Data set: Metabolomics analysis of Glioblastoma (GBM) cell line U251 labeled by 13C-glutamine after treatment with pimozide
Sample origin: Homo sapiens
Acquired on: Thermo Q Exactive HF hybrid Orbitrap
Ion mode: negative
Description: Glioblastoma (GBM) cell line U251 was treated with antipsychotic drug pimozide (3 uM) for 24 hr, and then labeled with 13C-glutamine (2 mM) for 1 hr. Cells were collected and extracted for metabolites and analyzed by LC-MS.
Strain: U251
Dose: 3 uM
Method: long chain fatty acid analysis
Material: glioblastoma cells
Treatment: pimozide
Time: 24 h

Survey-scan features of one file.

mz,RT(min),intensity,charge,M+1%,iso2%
245.103,14.46,1.1e5,-,-,-
418.215,14.46,1.0e5,-,-,-
385.188,14.46,9.6e4,-,-,-
273.134,14.46,9.5e4,-,-,-
423.278,14.46,8.6e4,-,-,-
309.171,14.46,7.7e4,-,-,-
361.296,14.47,4.2e5,1,22,-
463.365,14.47,2.4e5,1,29,-
639.577,14.47,1.5e5,1,44,-
335.221,14.47,1.3e5,-,-,-
257.103,14.47,1.1e5,-,-,-
349.238,14.47,1.1e5,-,-,-
439.318,14.47,1.1e5,-,-,-
255.088,14.47,8.2e4,-,-,-
372.161,14.47,8.7e4,-,-,-
671.418,14.48,2.8e5,1,42,-
707.396,14.48,9.5e4,1,48,41
734.414,14.48,9.1e4,1,46,-
429.176,14.49,9.4e4,1,39,-
397.237,14.49,2.0e5,-,-,-
411.252,14.50,1.3e5,1,28,-
300.263,14.50,2.2e5,-,-,-
722.462,14.51,1.4e5,-,-,-
409.333,14.52,8.6e4,-,-,-
736.480,14.52,8.2e4,-,-,-
430.333,14.53,1.7e5,-,-,-
431.336,14.53,1.6e5,-,-,-
677.371,14.53,7.8e4,-,-,-
432.339,14.53,1.3e5,-,-,-
497.350,14.53,9.8e4,-,-,-
674.443,14.53,8.1e4,-,-,-
440.285,14.54,1.9e5,-,-,-
329.270,14.55,1.2e5,-,-,-
390.302,14.56,1.1e5,1,26,-
585.366,14.56,1.0e5,1,40,23
593.407,14.56,3.4e5,1,40,9
608.426,14.56,9.0e4,-,-,-
416.317,14.57,9.4e4,1,36,-
607.422,14.57,2.1e5,-,-,-
351.254,14.57,1.1e5,1,25,-
